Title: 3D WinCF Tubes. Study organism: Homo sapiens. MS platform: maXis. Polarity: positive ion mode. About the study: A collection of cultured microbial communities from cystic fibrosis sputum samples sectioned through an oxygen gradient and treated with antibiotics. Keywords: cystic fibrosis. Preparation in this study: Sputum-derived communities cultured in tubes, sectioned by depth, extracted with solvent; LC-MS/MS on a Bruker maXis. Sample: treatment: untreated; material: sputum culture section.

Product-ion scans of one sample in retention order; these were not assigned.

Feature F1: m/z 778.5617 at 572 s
#1 [86.0967,11]
#2 [109.0990,8]
#3 [146.9801,34]
#4 [184.0240,11]
#5 [184.0732,100]
#6 [339.2824,9]
#7 [577.5212,18]
#8 [589.5195,9]
#9 [590.5229,13]
#10 [599.4971,37]
#11 [600.5041,10]
#12 [721.4852,14]
#13 [723.4861,27]
#14 [776.5880,8]

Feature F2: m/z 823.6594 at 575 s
#1 [88.0501,8]
#2 [184.0735,45]
#3 [303.9878,9]
#4 [305.9777,17]
#5 [419.2859,7]
#6 [423.3246,100]
#7 [424.3281,46]
#8 [425.3300,17]
#9 [441.3323,23]
#10 [442.3425,8]
#11 [639.4892,9]
#12 [756.5540,8]
#13 [757.5493,7]
#14 [762.5093,8]

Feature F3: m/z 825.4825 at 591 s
#1 [133.0817,16]
#2 [146.9847,22]
#3 [184.0718,62]
#4 [242.1436,20]
#5 [264.2640,22]
#6 [303.9800,23]
#7 [305.9803,100]
#8 [306.9832,34]
#9 [523.4744,17]
#10 [756.5485,47]
#11 [763.4902,16]
#12 [822.6101,16]
#13 [823.5950,17]
#14 [825.4893,37]

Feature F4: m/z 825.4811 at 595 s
#1 [183.1187,11]
#2 [184.0723,35]
#3 [206.0557,17]
#4 [289.9800,15]
#5 [305.9816,100]
#6 [306.0456,13]
#7 [306.9810,16]
#8 [639.5000,16]
#9 [648.4767,15]
#10 [697.4606,11]
#11 [765.4982,12]
#12 [822.6030,12]
#13 [823.6511,12]
#14 [825.4865,16]

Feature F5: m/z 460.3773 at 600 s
#1 [91.0524,14]
#2 [123.0770,11]
#3 [159.0842,11]
#4 [175.9783,12]
#5 [197.1066,11]
#6 [291.1194,15]
#7 [349.2040,12]
#8 [360.3616,10]
#9 [394.3579,12]
#10 [418.3277,50]
#11 [420.3612,12]
#12 [444.3910,14]
#13 [458.4081,15]
#14 [460.3795,100]

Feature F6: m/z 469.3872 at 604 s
#1 [99.0766,14]
#2 [102.0528,13]
#3 [133.0609,10]
#4 [199.0559,14]
#5 [216.1429,11]
#6 [272.9958,12]
#7 [292.1232,14]
#8 [326.3000,11]
#9 [346.7295,13]
#10 [354.3479,13]
#11 [355.3627,10]
#12 [375.2636,12]
#13 [466.4342,12]
#14 [469.3838,100]

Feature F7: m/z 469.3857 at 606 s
#1 [107.0816,18]
#2 [132.0949,13]
#3 [158.0598,14]
#4 [172.0781,17]
#5 [210.0807,15]
#6 [227.1782,12]
#7 [256.2600,13]
#8 [270.2464,13]
#9 [308.1702,14]
#10 [370.2267,15]
#11 [406.3640,13]
#12 [440.2919,14]
#13 [467.3895,11]
#14 [469.3839,100]

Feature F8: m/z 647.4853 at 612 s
#1 [95.0464,19]
#2 [111.0470,20]
#3 [113.0714,18]
#4 [120.9622,18]
#5 [180.1346,17]
#6 [184.0737,27]
#7 [264.2715,62]
#8 [297.1671,18]
#9 [313.2660,18]
#10 [330.2842,18]
#11 [335.2179,22]
#12 [391.2442,26]
#13 [645.4719,34]
#14 [647.4828,100]

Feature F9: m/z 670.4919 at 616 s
#1 [157.1221,100]
#2 [191.1346,45]
#3 [277.2161,90]
#4 [351.2510,68]
#5 [352.2553,75]
#6 [371.2833,44]
#7 [377.7809,45]
#8 [437.3658,47]
#9 [509.3816,87]
#10 [517.4282,45]
#11 [615.5026,68]
#12 [633.5002,86]
#13 [635.5093,64]
#14 [667.5902,67]

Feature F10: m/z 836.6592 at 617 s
#1 [131.0301,15]
#2 [140.0808,14]
#3 [184.0712,75]
#4 [185.0739,22]
#5 [495.4517,19]
#6 [555.3636,16]
#7 [666.4787,16]
#8 [721.4744,20]
#9 [731.3994,15]
#10 [780.5406,30]
#11 [781.5496,23]
#12 [833.5815,26]
#13 [833.7202,14]
#14 [836.6591,100]

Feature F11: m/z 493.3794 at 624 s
#1 [113.0608,11]
#2 [189.1670,10]
#3 [253.0421,47]
#4 [309.1034,12]
#5 [365.1679,22]
#6 [366.1655,11]
#7 [405.3282,100]
#8 [406.3366,32]
#9 [406.4026,11]
#10 [433.3207,78]
#11 [434.3266,36]
#12 [451.3324,47]
#13 [452.3381,20]
#14 [455.3271,15]

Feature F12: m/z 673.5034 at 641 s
#1 [83.0839,14]
#2 [86.0969,14]
#3 [109.1013,23]
#4 [145.0850,14]
#5 [205.1496,14]
#6 [264.2710,25]
#7 [277.2174,14]
#8 [295.1972,16]
#9 [335.2198,24]
#10 [585.5360,20]
#11 [586.5225,14]
#12 [670.5964,15]
#13 [671.4888,31]
#14 [673.5062,100]
